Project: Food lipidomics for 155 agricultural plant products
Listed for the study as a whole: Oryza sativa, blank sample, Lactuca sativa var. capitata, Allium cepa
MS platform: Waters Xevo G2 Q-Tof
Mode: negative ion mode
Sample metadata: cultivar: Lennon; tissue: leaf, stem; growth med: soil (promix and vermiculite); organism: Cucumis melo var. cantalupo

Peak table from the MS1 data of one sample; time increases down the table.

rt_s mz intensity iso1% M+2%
331 106.0402 2.2e2 - -
331 695.4749 2.0e2 - -
331 517.4987 6.3e2 - -
331 970.6818 4.6e2 - -
331 941.7020 3.7e2 - -
331 670.4571 3.6e2 - -
331 101.9334 2.7e2 - -
331 142.8827 3.3e2 - -
331 974.6174 2.2e2 - -
331 992.5884 2.1e2 - -
332 1000.7279 5.6e2 - -
332 1071.7193 5.4e2 75 -
332 552.4135 5.3e2 - -
332 898.5381 2.2e2 - -
332 672.4686 2.1e2 - -
333 942.6889 4.2e2 - -
333 1013.5891 2.7e2 - -
333 1022.5707 5.4e2 - -
333 123.0563 3.0e2 - -
333 124.0508 2.2e2 - -
333 897.5936 2.2e2 - -
334 953.5485 6.8e2 - -
334 1011.5711 5.0e2 73 -
334 199.8046 4.2e2 - -
334 1071.3806 3.1e2 - -
334 1036.5368 2.8e2 - -
334 144.8829 2.7e2 - -
334 1034.5543 2.5e2 - -
334 1049.5335 5.2e2 - -
334 134.8965 4.1e2 - -
334 1018.5640 3.5e2 - -
334 1061.5779 3.4e2 - -
334 968.5404 2.5e2 - -
334 255.8272 2.3e2 - -
334 1024.5359 2.2e2 - -
335 938.7310 3.4e2 - -
335 1073.5732 3.2e2 - -
335 692.4341 2.7e2 - -
335 1014.5465 2.7e2 - -
335 982.5461 2.7e2 - -
335 1032.5731 2.5e2 - -
335 943.5418 2.3e2 - -
336 986.5395 4.0e2 - -
336 1002.5700 4.0e2 - -
337 219.8484 4.7e2 - -
337 1055.5857 3.0e2 - -
337 481.4731 3.0e2 - -
337 1057.5452 2.7e2 - -
338 197.8087 7.1e2 - -
338 1038.4633 3.5e2 - -
338 134.0327 2.5e2 - -
339 195.8110 7.2e2 - -
339 684.6148 6.3e2 - -
339 624.4894 5.8e2 - -
339 159.9778 4.0e2 - -
339 101.9333 3.2e2 - -
340 855.6406 7.0e2 - -
340 886.7043 2.8e2 - -
340 795.6024 2.1e2 - -
341 951.5286 3.2e2 - -
341 901.6647 1.9e2 - -
343 1026.7307 6.4e2 49 -
343 695.4692 2.8e2 - -
343 136.0511 2.7e2 - -
345 1032.7194 4.9e2 - -
345 1080.7386 3.9e2 - -
346 910.6775 5.0e2 - -
346 971.7080 2.6e2 - -
347 892.5931 2.9e2 - -
347 843.6057 2.8e2 - -
347 960.7056 2.7e2 - -
347 1052.7356 2.6e2 - -
347 954.7393 2.4e2 - -
348 1028.6840 4.5e2 - -
348 956.7284 3.0e2 - -
349 797.5970 4.9e2 - -
349 984.7031 4.9e2 44 -
349 1073.7433 3.9e2 - -
349 697.4797 3.7e2 - -
349 107.0257 2.9e2 - -
349 800.5360 2.1e2 - -
349 988.6567 1.9e2 - -
350 868.6013 6.4e2 - -
350 981.7135 4.0e2 - -
350 1073.7284 3.6e2 106 -
350 1002.7552 2.2e2 - -
350 922.5815 4.9e2 - -
350 909.5927 3.5e2 - -
350 144.8806 3.4e2 - -
350 558.4780 3.0e2 - -
350 671.4617 5.3e2 - -
350 924.6317 1.9e2 - -
350 691.4427 6.6e2 - -
350 924.5626 4.0e2 - -
350 694.4540 3.9e2 57 -
350 982.7199 3.1e2 - -
350 134.0363 3.0e2 - -
351 919.6965 3.1e2 - -
351 531.4467 2.6e2 - -
351 670.4578 2.6e2 - -
351 497.4932 3.0e2 - -
351 670.4491 3.8e2 - -
351 844.6093 2.6e2 - -
351 951.5171 2.3e2 - -
351 121.0412 2.0e2 - -
352 780.5899 3.7e2 - -
352 849.6248 4.2e2 - -
352 180.8434 6.0e2 - -
352 671.4730 5.4e2 - -
352 848.6187 4.8e2 - -
352 699.6364 4.0e2 - -
352 558.4759 3.4e2 - -
352 144.8841 3.0e2 - -
352 801.6224 1.9e2 - -
353 299.2051 4.8e2 - -
353 683.6460 3.8e2 - -
353 954.5077 3.3e2 - -
353 766.6546 3.2e2 - -
353 732.4504 2.1e2 - -
353 130.0424 2.0e2 - -
353 719.6145 6.7e2 - -
353 197.8060 6.4e2 - -
353 575.5086 7.1e2 - -
353 195.8096 5.4e2 - -
353 912.6630 2.9e2 - -
353 1096.7389 2.2e2 - -
353 693.4527 5.0e2 - -
353 695.4619 4.0e2 - -
353 1097.7275 3.4e2 - -
353 850.6267 2.4e2 - -
354 715.6171 6.5e2 - -
354 545.4555 3.2e2 - -
354 122.0370 2.0e2 - -
354 322.7128 4.4e2 - -
354 872.6381 3.9e2 - -
354 982.7104 2.5e2 - -
354 767.6583 2.3e2 - -
354 672.4587 1.9e2 - -
354 780.6028 5.6e2 - -
354 952.7352 3.8e2 56 -
354 199.8070 3.0e2 - -
354 148.0554 2.8e2 - -
354 124.0547 2.0e2 - -
355 849.6289 6.4e2 - -
355 860.6638 3.0e2 - -
355 159.9777 2.1e2 - -
355 136.0483 1.9e2 - -
355 869.6216 4.1e2 - -
355 1012.6729 3.9e2 - -
355 670.4528 3.6e2 - -
355 952.5240 2.9e2 - -
355 576.5022 2.9e2 - -
355 696.4671 2.1e2 - -
355 844.6178 2.0e2 - -
355 575.5097 6.5e2 - -
355 966.6923 3.4e2 - -
355 951.5010 3.3e2 - -
355 110.0396 2.1e2 - -
356 180.8367 5.5e2 - -
356 121.0395 2.3e2 - -
356 750.6424 5.2e2 - -
356 748.6691 3.6e2 - -
356 752.6439 2.0e2 - -
357 852.6958 6.3e2 - -
357 954.5202 2.7e2 - -
357 144.8843 2.7e2 - -
357 940.5403 2.6e2 - -
357 855.6237 7.4e2 - -
357 912.6712 5.6e2 - -
357 1029.7444 5.6e2 - -
357 749.6462 5.5e2 - -
357 724.6426 3.3e2 - -
357 763.5952 2.6e2 - -
357 734.6271 2.3e2 - -
357 792.6107 2.2e2 - -
358 781.6117 5.4e2 - -
358 902.6608 3.3e2 - -
358 136.0553 2.3e2 - -
359 695.4508 5.9e2 - -
359 781.6253 4.5e2 - -
359 842.5891 2.1e2 - -
359 669.4460 6.8e2 - -
359 693.4426 5.5e2 - -
360 691.4316 4.2e2 - -
360 800.5419 2.6e2 - -
360 969.7404 2.5e2 - -
360 939.5293 5.0e2 - -
360 159.9740 3.4e2 - -
360 106.0459 2.7e2 - -
361 886.6849 6.0e2 - -
361 496.4834 4.4e2 - -
361 1044.7067 4.4e2 - -
361 673.4814 1.9e2 - -
361 925.6163 3.5e2 - -
361 299.2014 6.6e2 - -
361 983.7447 4.8e2 - -
361 854.6021 4.2e2 - -
361 148.0527 2.3e2 - -
362 876.6281 3.5e2 - -
362 127.0493 2.3e2 - -
